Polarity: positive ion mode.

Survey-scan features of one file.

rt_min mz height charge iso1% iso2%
2.60 578.800 5.4e3 - - -
2.60 869.762 5.3e3 - - -
2.60 652.446 4.8e3 2 41 -
2.60 713.363 4.7e3 - - -
2.60 776.888 4.6e3 3 129 -
2.60 652.574 4.4e3 - - -
2.60 652.321 4.2e3 - - -
2.60 869.595 4.2e3 3 79 -
2.60 924.272 4.0e3 - - -
2.60 344.692 3.5e3 - - -
2.60 932.468 3.5e3 - - -
2.60 666.055 2.9e3 - - -
2.60 776.724 2.7e3 - - -
2.60 840.394 2.7e3 - - -
2.60 870.095 2.7e3 - - -
2.61 621.820 2.2e4 - - -
2.61 994.104 2.2e4 - - -
2.61 715.641 2.1e4 - - -
2.61 578.302 2.0e4 - - -
2.61 715.213 1.9e4 - - -
2.61 678.927 1.9e4 - - -
2.61 792.073 1.9e4 - - -
2.61 578.429 1.9e4 - - -
2.61 679.353 1.7e4 - - -
2.61 661.201 1.5e4 - - -
2.61 578.178 1.5e4 2 61 -
2.61 791.911 1.4e4 3 118 -
2.61 578.557 1.3e4 - - -
2.61 792.407 1.3e4 - - -
2.61 660.487 1.3e4 1 28 -
2.61 770.400 1.3e4 1 54 -
2.61 993.098 1.3e4 - - -
2.61 695.072 1.2e4 - - -
2.61 924.674 1.2e4 - - -
2.61 715.786 1.2e4 - - -
2.61 834.080 1.1e4 1 84 -
2.61 661.346 1.1e4 - - -
2.61 694.927 1.1e4 - - -
2.61 782.576 1.0e4 - - -
2.61 679.495 1.0e4 - - -
2.61 924.872 9.8e3 - - -
2.61 621.949 9.7e3 - - -
2.61 840.739 9.3e3 - - -
2.61 924.476 9.2e3 - - -
2.61 671.209 8.9e3 - - -
2.61 694.783 8.9e3 - - -
2.61 695.214 8.6e3 - - -
2.61 678.779 8.2e3 1 36 -
2.61 594.185 8.0e3 2 43 -
2.61 925.073 7.5e3 - - -
2.61 840.571 7.4e3 3 140 -
2.61 745.648 7.3e3 - - -
2.61 715.070 7.1e3 1 54 -
2.61 619.194 6.9e3 - - -
2.61 594.565 6.7e3 - - -
2.61 777.056 6.6e3 - - -
2.61 715.927 6.5e3 - - -
2.61 695.357 6.4e3 - - -
2.61 791.743 6.3e3 1 68 -
2.61 745.366 6.1e3 - - -
2.61 619.319 6.0e3 - - -
2.61 950.287 5.7e3 - - -
2.61 626.060 5.6e3 - - -
2.61 998.097 5.5e3 - - -
2.61 997.896 5.5e3 - - -
2.61 679.643 5.4e3 - - -
2.61 671.348 5.4e3 - - -
2.61 831.581 5.3e3 3 177 -
2.61 950.489 5.2e3 - - -
2.61 587.184 5.2e3 - - -
2.61 618.944 5.2e3 2 62 -
2.61 713.219 5.1e3 - - -
2.61 552.397 5.1e3 3 54 -
2.61 749.720 5.0e3 - - -
2.61 552.510 4.9e3 - - -
2.61 626.315 4.9e3 - - -
2.61 720.922 4.7e3 - - -
2.61 998.299 4.6e3 - - -
2.61 713.074 4.5e3 - - -
2.61 720.780 4.4e3 - - -
2.61 925.270 4.4e3 - - -
2.61 777.396 4.3e3 - - -
2.61 950.686 4.0e3 - - -
2.61 707.505 4.0e3 - - -
2.61 998.500 3.8e3 - - -
2.61 798.403 3.8e3 - - -
2.61 666.342 3.8e3 - - -
2.61 798.569 3.8e3 - - -
2.61 721.066 3.7e3 - - -
2.61 997.695 3.7e3 - - -
2.61 625.938 3.6e3 2 87 -
2.61 838.073 3.6e3 - - -
2.61 837.905 3.6e3 3 190 -
2.61 932.262 3.5e3 - - -
2.61 745.936 3.5e3 - - -
2.61 695.502 3.4e3 - - -
2.61 713.506 3.4e3 - - -
2.61 676.348 3.3e3 - - -
2.61 707.363 3.2e3 - - -
2.61 627.996 3.1e3 - - -
2.61 707.647 3.1e3 - - -
2.61 453.230 3.1e3 - - -
2.61 788.903 3.1e3 3 92 -
2.61 836.737 3.0e3 3 113 -
2.61 932.062 3.0e3 - - -
2.61 810.912 2.9e3 - - -
2.61 846.891 2.8e3 3 85 -
2.61 684.493 2.8e3 - - -
2.61 717.493 2.8e3 1 69 -
2.61 608.312 2.7e3 - - -
2.61 712.929 2.7e3 - - -
2.61 679.206 2.3e4 - - -
2.61 670.923 1.2e4 - - -
2.61 993.105 1.2e4 - - -
2.61 642.479 1.2e4 - - -
2.61 671.067 1.2e4 - - -
2.61 782.569 1.0e4 - - -
2.61 594.435 9.7e3 - - -
2.61 642.341 9.6e3 - - -
2.61 749.391 9.4e3 - - -
2.61 642.623 9.4e3 - - -
2.61 835.077 9.1e3 - - -
2.61 749.226 8.9e3 3 96 -
2.61 670.775 8.5e3 1 42 -
2.61 619.074 7.0e3 - - -
2.61 782.908 6.7e3 - - -
2.61 642.766 6.6e3 - - -
2.61 448.188 6.6e3 3 74 -
2.61 841.072 6.5e3 - - -
2.61 626.192 5.1e3 - - -
2.61 562.170 5.0e3 2 42 -
2.61 305.157 4.9e3 - - -
2.61 562.295 4.8e3 - - -
2.61 810.581 4.7e3 2 53 -
2.61 587.306 4.6e3 - - -
2.61 642.908 4.4e3 - - -
2.61 666.191 4.2e3 - - -
2.61 562.423 4.2e3 - - -
2.61 950.085 3.8e3 - - -
2.61 562.547 3.8e3 - - -
2.61 642.196 3.7e3 - - -
2.61 844.401 3.7e3 2 117 -
2.61 694.639 3.5e3 - - -
2.61 594.066 3.4e3 - - -
2.61 789.068 3.4e3 - - -
2.61 836.904 3.4e3 3 122 -
2.61 749.055 3.4e3 - - -
2.61 587.055 3.3e3 - - -
2.61 676.492 3.3e3 - - -
2.61 899.263 3.2e3 - - -
2.61 831.414 3.1e3 3 238 -
2.61 552.281 3.1e3 - - -
2.61 899.065 3.0e3 - - -
2.61 938.883 3.0e3 - - -
2.61 697.358 2.9e3 - - -
2.61 810.413 2.9e3 3 141 -
2.62 573.754 8.7e3 - - -
2.62 395.490 5.2e3 3 58 -
2.62 670.636 3.6e3 - - -
2.62 697.500 3.3e3 - - -
2.62 506.759 2.9e3 - - -
2.62 520.705 8.4e3 - - -
2.62 745.418 6.4e3 1 29 -
2.62 403.892 4.2e3 3 61 -
2.62 373.216 4.1e3 - - -
2.62 605.331 3.9e3 2 54 -
2.62 392.188 3.6e3 - - -
2.62 495.766 3.2e3 - - -
2.63 574.696 2.0e4 - - -
2.63 520.504 1.2e4 - - -
2.63 520.303 1.0e4 - - -
2.63 609.276 6.8e3 2 60 -
2.63 575.097 5.7e3 - - -
2.63 520.907 4.8e3 - - -
2.63 442.589 4.6e3 3 82 -
2.63 118.065 3.8e3 - - -
2.63 419.168 3.1e3 3 65 -
2.63 457.244 2.8e3 - - -
2.63 574.294 1.6e4 - - -
2.63 574.895 1.1e4 - - -
2.63 717.866 9.3e3 2 59 -
2.63 456.847 7.5e3 - - -
2.63 523.074 7.2e3 - - -
2.63 650.380 7.1e3 - - -
2.63 456.647 6.3e3 - - -
2.63 717.619 6.0e3 2 120 -
2.63 650.630 5.6e3 - - -
2.63 522.873 5.5e3 - - -
2.63 570.807 4.7e3 - - -
2.63 570.555 4.0e3 2 90 -
2.63 653.587 3.4e3 2 40 -
2.63 477.257 3.4e3 - - -
2.64 677.639 1.1e4 - - -
2.64 677.351 8.3e3 - - -
2.64 790.241 7.0e3 2 48 -
2.64 593.059 6.4e3 - - -
2.64 790.076 6.0e3 3 107 -
2.64 523.272 5.7e3 - - -
2.64 457.044 5.0e3 - - -
2.64 790.575 4.8e3 - - -
2.64 593.185 4.8e3 - - -
2.64 477.056 3.6e3 - - -
2.64 677.495 1.1e4 - - -
2.64 677.778 6.6e3 - - -
2.64 592.937 6.3e3 - - -
2.64 592.809 4.8e3 2 61 -
2.64 677.927 4.1e3 - - -
2.64 677.207 3.4e3 1 34 -
2.65 190.089 6.5e3 - - -
2.65 257.975 4.2e3 - - -
2.65 452.261 3.0e3 3 48 -
2.65 177.138 3.0e3 - - -
2.66 371.225 1.2e4 - - -
2.66 594.508 6.5e3 - - -
2.66 409.180 3.1e3 - - -
2.66 751.616 3.0e3 - - -
2.66 601.289 2.8e3 - - -
2.67 594.106 2.3e4 - - -
2.67 593.707 1.8e4 1 13 -
2.67 594.311 1.6e4 - - -
2.67 495.090 9.6e3 3 55 -
2.67 742.382 8.5e3 - - -
2.67 728.042 7.1e3 - - -
2.67 741.878 5.7e3 - - -
2.67 494.923 5.3e3 2 99 -
2.67 601.492 4.3e3 - - -
2.67 685.192 4.3e3 - - -
2.67 519.762 4.1e3 - - -
2.67 685.030 4.1e3 3 85 -
2.67 362.239 3.6e3 - - -
2.67 601.692 3.6e3 - - -
2.67 587.454 3.4e3 - - -
2.67 594.305 1.5e4 - - -
2.67 495.258 9.3e3 - - -
2.67 742.128 9.2e3 2 60 -
2.67 495.095 9.2e3 3 57 -
2.67 706.225 7.0e3 - - -
2.67 705.941 5.6e3 - - -
2.67 706.368 5.3e3 - - -
2.67 727.878 5.3e3 3 106 -
2.67 519.768 4.6e3 - - -
2.67 728.373 4.4e3 - - -
2.67 571.303 4.4e3 - - -
2.67 618.076 4.3e3 - - -
2.67 571.096 4.0e3 - - -
2.67 624.321 3.6e3 - - -
2.67 823.423 3.3e3 3 151 -
2.67 823.927 3.2e3 - - -
2.67 571.498 3.1e3 - - -
2.67 617.827 3.0e3 - - -
2.67 570.899 3.0e3 - - -
2.67 509.236 2.9e3 2 65 -
2.68 667.092 8.1e3 - - -
2.68 706.081 7.1e3 - - -
2.68 666.839 5.8e3 2 109 -
2.68 699.354 5.7e3 2 55 -
2.68 823.596 4.8e3 - - -
2.68 617.948 4.2e3 - - -
2.68 699.098 3.8e3 2 114 -
2.68 571.101 3.6e3 - - -
2.68 706.515 3.1e3 - - -
2.68 667.595 3.1e3 - - -
2.68 701.967 3.1e3 - - -
2.68 624.178 2.9e3 - - -
2.68 687.320 1.9e4 2 65 -
2.68 471.199 5.7e3 3 73 -
2.68 728.382 3.9e3 - - -
2.68 584.973 3.5e3 3 67 -
2.68 368.700 3.0e3 - - -
2.68 353.650 2.8e3 - - -
2.68 701.767 2.8e3 - - -
2.69 377.145 5.4e3 - - -
2.69 336.193 3.6e3 - - -
2.69 537.618 3.4e3 - - -
2.69 417.450 1.1e4 2 50 -
2.69 417.703 9.4e3 - - -
2.69 215.128 9.2e3 - - -
2.69 814.916 5.9e3 2 95 -
2.69 450.502 4.9e3 - - -
2.69 450.251 4.7e3 2 45 -
2.69 328.157 4.6e3 2 35 -
2.69 663.685 4.0e3 - - -
2.69 605.308 3.8e3 2 62 -
2.69 672.350 3.2e3 2 70 -
2.69 663.851 3.2e3 - - -
2.69 450.746 3.1e3 - - -
2.70 617.361 1.7e4 1 26 7
2.70 215.125 8.4e3 - - -
2.70 556.265 7.8e3 3 79 -
2.70 537.610 3.9e3 3 90 -
2.70 147.091 1.1e4 - - -
2.70 830.196 7.0e3 1 32 -
2.70 787.116 6.0e3 2 152 -
2.70 792.984 3.6e3 1 55 -
2.70 630.497 3.4e3 - - -
2.70 905.022 3.2e3 - - -
2.71 758.573 2.2e4 1 77 -
2.71 948.959 1.6e4 - - -
2.71 766.562 1.4e4 - - -
2.71 766.359 1.2e4 1 17 -
2.71 787.369 9.8e3 2 54 -
2.71 830.396 9.5e3 - - -
2.71 947.963 9.2e3 - - -
2.71 830.597 8.7e3 - - -
2.71 541.286 8.5e3 2 58 -
2.71 630.095 7.2e3 - - -
2.71 830.797 6.8e3 - - -
2.71 766.959 6.5e3 - - -
2.71 957.947 5.6e3 2 62 -
2.71 793.581 5.2e3 - - -
2.71 957.695 4.9e3 2 105 -
2.71 330.201 4.4e3 - - -
2.71 629.895 4.4e3 - - -
2.71 638.966 4.0e3 2 39 -
2.71 774.151 3.9e3 - - -
2.71 774.349 3.5e3 - - -
2.71 638.802 3.4e3 3 91 -
2.71 904.820 3.3e3 - - -
2.71 796.858 3.2e3 - - -
2.71 773.948 3.1e3 - - -
2.71 688.538 3.0e3 - - -
2.71 506.623 3.0e3 3 79 -
2.71 991.224 2.9e3 2 105 -
2.71 766.760 1.1e4 - - -
2.71 793.380 6.9e3 - - -
2.71 793.181 5.6e3 - - -
2.71 793.785 4.0e3 - - -
2.71 493.783 4.0e3 2 69 -
2.71 767.160 3.8e3 - - -
2.71 830.990 3.5e3 - - -
2.71 763.365 3.2e3 - - -
2.71 991.471 3.1e3 - - -
2.71 915.451 3.0e3 - - -
2.71 763.564 2.9e3 - - -
2.71 329.527 2.8e3 - - -
2.72 793.777 4.5e3 - - -
2.72 684.357 3.6e3 - - -
2.72 570.634 3.5e3 - - -
2.72 684.559 3.0e3 - - -
2.72 662.308 2.9e3 2 78 -
2.72 755.568 2.7e3 - - -
2.72 749.373 8.8e3 2 59 -
2.72 749.622 7.7e3 - - -
2.72 640.321 7.3e3 2 67 -
2.72 486.587 6.9e3 3 45 -
2.72 583.702 6.2e3 - - -
2.72 583.897 5.3e3 - - -
2.72 486.752 5.2e3 - - -
2.72 749.121 5.0e3 - - -
2.72 465.921 4.6e3 3 87 -
2.72 583.498 4.0e3 - - -
2.72 584.098 3.4e3 - - -
2.72 698.372 3.2e3 - - -
2.72 684.765 2.8e3 - - -
2.72 570.466 2.7e3 3 84 -
2.72 729.379 2.7e3 - - -
2.73 640.329 7.6e3 2 65 -
2.73 573.304 5.3e3 2 54 -
2.73 517.261 4.9e3 2 57 -
2.73 511.758 4.8e3 - - -
2.73 516.305 4.7e3 2 47 -
2.73 511.506 4.0e3 2 92 -
2.73 491.931 6.8e3 3 61 -
2.73 736.163 2.8e3 - - -
2.74 622.801 9.0e3 2 72 -
2.74 394.875 5.4e3 3 73 -
2.74 495.275 3.4e3 2 53 -
2.74 421.754 3.2e3 2 44 -
2.74 428.184 2.8e3 - - -
2.74 334.138 2.7e3 - - -
2.74 637.312 1.5e4 3 102 -
2.74 478.989 8.7e3 - - -
2.74 487.723 6.2e3 2 62 -
2.74 413.882 5.0e3 - - -
2.74 649.960 3.3e3 3 85 -
2.75 506.270 9.9e3 2 52 -
2.75 236.999 3.7e3 - - -
2.75 539.283 1.3e4 - - -
2.75 431.228 1.2e4 - - -
2.75 431.427 9.7e3 - - -
2.75 415.253 7.1e3 - - -
2.75 717.701 6.5e3 3 135 -
2.75 487.972 5.7e3 - - -
2.75 506.519 5.6e3 - - -
2.75 548.266 5.5e3 2 42 -
2.75 431.629 5.2e3 - - -
2.75 548.019 5.1e3 2 68 -
2.75 453.205 3.3e3 - - -
2.75 545.480 3.0e3 - - -
2.76 263.138 1.4e4 1 16 -
2.76 300.199 1.4e4 2 39 -
2.76 431.029 1.1e4 - - -
2.76 524.198 3.3e3 2 59 -
2.76 438.817 2.9e3 - - -
2.76 788.886 2.8e3 1 41 -
2.76 349.802 2.8e3 - - -
2.76 305.183 1.5e4 - - -
2.76 343.539 1.3e4 3 53 -
2.76 360.236 5.2e3 - - -
2.76 514.803 4.5e3 2 60 -
